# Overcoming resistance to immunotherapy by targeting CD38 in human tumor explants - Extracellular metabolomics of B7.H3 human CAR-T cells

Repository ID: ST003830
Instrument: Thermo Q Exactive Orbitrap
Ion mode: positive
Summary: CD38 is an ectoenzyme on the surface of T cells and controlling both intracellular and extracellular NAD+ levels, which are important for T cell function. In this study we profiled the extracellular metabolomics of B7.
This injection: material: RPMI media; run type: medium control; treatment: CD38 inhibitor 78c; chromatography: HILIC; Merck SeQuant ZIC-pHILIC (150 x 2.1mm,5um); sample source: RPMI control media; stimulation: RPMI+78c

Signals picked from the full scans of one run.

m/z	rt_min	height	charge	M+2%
280.043	9.07	8.2e5	-	-
235.080	9.07	5.9e5	-	-
154.086	9.07	5.9e5	-	-
145.069	9.07	4.5e5	-	-
263.074	9.07	4.5e5	-	-
100.076	9.07	4.4e5	-	-
335.013	9.07	4.3e5	-	-
497.179	9.07	3.9e5	-	-
202.098	9.07	3.8e5	-	-
180.066	9.07	3.8e5	-	-
229.130	9.09	3.1e6	-	-
184.108	9.09	1.4e6	-	-
215.103	9.09	7.0e5	-	-
376.090	9.09	6.7e5	-	-
234.097	9.09	6.4e5	-	-
225.087	9.09	5.2e5	-	-
188.103	9.09	4.6e5	-	-
220.108	9.09	4.1e5	-	-
319.039	9.11	2.5e6	-	-
275.087	9.11	1.9e6	-	-
579.152	9.11	1.4e6	-	-
758.218	9.11	1.3e6	-	-
188.067	9.11	1.1e6	-	-
175.119	9.11	9.7e5	-	-
197.092	9.11	8.7e5	-	-
345.057	9.11	8.5e5	-	-
382.152	9.11	7.9e5	-	-
97.029	9.11	7.3e5	-	-
200.092	9.11	7.2e5	-	-
430.109	9.11	7.1e5	-	-
281.030	9.11	6.9e5	-	-
143.019	9.11	6.8e5	-	-
323.000	9.11	6.4e5	-	-
419.081	9.11	6.0e5	-	-
571.165	9.11	6.0e5	-	-
284.080	9.11	5.4e5	-	-
404.157	9.11	5.3e5	-	-
119.045	9.11	5.0e5	-	-
290.123	9.11	4.8e5	-	-
293.134	9.11	4.6e5	-	-
602.190	9.11	4.6e5	-	-
190.071	9.11	4.4e5	-	-
421.077	9.11	4.1e5	-	-
280.102	9.11	3.8e5	-	-
315.088	9.11	3.8e5	-	-
200.201	9.11	3.7e5	-	-
247.129	9.11	3.4e5	-	-
234.077	9.13	3.2e6	-	-
145.050	9.13	2.2e6	-	-
759.215	9.13	2.2e6	1	-
165.051	9.13	2.0e6	1	-
85.029	9.13	2.0e6	-	-
244.079	9.13	1.9e6	-	-
127.039	9.13	1.8e6	-	-
406.080	9.13	1.5e6	-	-
306.030	9.13	1.4e6	-	-
211.119	9.13	1.4e6	-	-
163.060	9.13	1.3e6	-	-
186.076	9.13	1.2e6	-	-
155.045	9.13	1.1e6	-	-
368.136	9.13	8.8e5	-	-
494.080	9.13	8.2e5	-	-
166.071	9.13	8.0e5	-	-
173.056	9.13	7.9e5	-	-
199.101	9.13	7.9e5	-	-
258.061	9.13	7.0e5	-	-
208.082	9.13	7.0e5	-	-
181.090	9.13	6.4e5	-	-
221.063	9.13	6.1e5	-	-
389.167	9.13	6.1e5	-	-
198.076	9.13	5.9e5	-	-
346.125	9.13	5.8e5	-	-
293.098	9.13	5.2e5	-	-
250.051	9.13	4.9e5	-	-
137.071	9.13	4.8e5	-	-
219.027	9.13	4.6e5	-	-
124.024	9.13	4.4e5	-	-
302.071	9.15	2.7e6	-	-
114.091	9.15	2.7e6	-	-
323.095	9.15	1.9e6	-	-
495.076	9.15	1.5e6	1	-
184.046	9.15	1.1e6	-	-
201.087	9.15	8.9e5	-	-
578.155	9.15	8.3e5	-	-
242.284	9.15	7.7e5	-	-
383.116	9.15	6.9e5	-	-
333.099	9.15	6.0e5	-	-
301.074	9.15	5.8e5	-	-
675.139	9.15	5.4e5	-	-
555.223	9.15	4.9e5	-	-
168.066	9.15	4.7e5	-	-
487.090	9.15	4.7e5	-	-
482.135	9.15	4.4e5	-	-
268.103	9.15	4.2e5	-	-
392.288	9.15	3.8e5	-	-
367.150	9.16	7.3e5	-	-
218.103	9.16	5.2e5	-	-
409.113	9.16	4.5e5	-	-
170.081	9.18	8.2e5	-	-
286.151	9.18	7.0e5	-	-
187.225	9.18	5.9e5	-	-
194.118	9.18	5.2e5	-	-
302.135	9.20	1.7e6	-	-
515.190	9.20	1.7e6	-	-
86.097	9.20	1.2e6	-	-
324.117	9.20	4.0e5	-	-
70.065	9.20	3.6e5	-	-
185.032	9.22	3.3e6	-	-
160.108	9.22	1.1e6	-	-
158.154	9.22	7.8e5	-	-
357.108	9.24	3.4e6	-	-
191.041	9.24	2.1e6	-	-
349.109	9.24	1.3e6	-	-
189.124	9.24	9.8e5	-	-
152.032	9.26	3.2e6	-	-
147.123	9.26	2.4e6	-	-
95.060	9.26	1.5e6	-	-
337.097	9.26	8.3e5	-	-
356.111	9.26	7.3e5	-	-
120.081	9.26	4.7e5	-	-
91.735	9.26	4.3e5	-	-
147.029	9.28	3.5e6	-	-
315.115	9.28	2.4e6	1	-
147.096	9.28	1.8e6	-	-
147.058	9.28	9.7e5	-	-
315.128	9.28	5.4e5	-	-
461.184	9.30	1.2e6	-	-
111.044	9.30	8.6e5	-	-
85.052	9.30	7.1e5	-	-
110.060	9.32	1.9e6	-	-
210.072	9.32	1.9e6	-	-
173.092	9.32	1.9e6	-	-
157.097	9.32	1.7e6	-	-
331.111	9.32	1.3e6	-	-
211.108	9.32	1.1e6	-	-
112.076	9.32	9.0e5	-	-
82.065	9.32	5.4e5	-	-
489.806	9.32	4.8e5	-	-
140.071	9.34	2.8e6	-	-
130.058	9.34	2.8e6	-	-
112.039	9.34	1.2e6	-	-
293.146	9.34	9.3e5	-	-
153.066	9.34	7.3e5	-	-
103.087	9.34	6.2e5	-	-
127.087	9.34	4.8e5	-	-
190.119	9.36	3.3e6	-	-
130.089	9.36	3.1e6	-	-
74.060	9.36	2.5e6	-	-
295.114	9.36	2.4e6	-	-
132.057	9.36	1.5e6	-	-
129.055	9.36	8.4e5	-	-
80.050	9.36	5.4e5	-	-
107.061	9.36	4.1e5	-	-
277.103	9.37	1.1e6	-	-
139.087	9.37	1.1e6	-	-
358.164	9.37	1.0e6	-	-
259.093	9.37	9.9e5	-	-
201.124	9.37	7.6e5	-	-
130.061	9.39	8.8e5	-	-
269.062	9.39	8.1e5	-	-
152.071	9.39	7.8e5	-	-
183.113	9.39	7.2e5	-	-
194.129	9.39	4.7e5	-	-
187.108	9.39	3.5e5	-	-
290.085	9.41	1.2e6	-	-
317.095	9.41	7.9e5	-	-
232.082	9.41	6.3e5	-	-
112.112	9.41	4.6e5	-	-
147.126	9.43	1.1e6	-	-
133.055	9.43	1.1e6	-	-
130.091	9.43	1.1e6	-	-
301.099	9.43	7.9e5	-	-
257.124	9.43	3.6e5	-	-
88.039	9.45	2.2e6	-	-
157.061	9.45	8.7e5	-	-
261.145	9.45	8.4e5	-	-
454.111	9.47	3.3e6	1	-
74.024	9.47	1.7e6	-	-
134.058	9.47	1.4e6	-	-
196.057	9.47	9.6e5	-	-
292.643	9.47	4.5e5	-	-
231.098	9.49	2.0e6	1	-
287.084	9.49	9.4e5	-	-
176.103	9.49	7.6e5	-	-
100.087	9.49	6.6e5	-	-
120.081	9.49	4.1e5	-	-
70.029	9.49	3.9e5	-	-
177.025	9.51	1.5e6	-	-
298.040	9.51	4.6e5	-	-
171.017	9.51	4.6e5	-	-
123.055	9.51	4.0e5	-	-
196.097	9.51	3.5e5	-	-
219.134	9.53	9.2e5	-	-
445.093	9.53	7.6e5	-	-
950.932	9.53	5.0e5	-	-
456.106	9.53	3.7e5	-	-
876.882	9.55	1.1e6	2	-
143.082	9.55	5.6e5	-	-
845.437	9.55	4.1e5	-	-
197.104	9.55	4.1e5	-	-
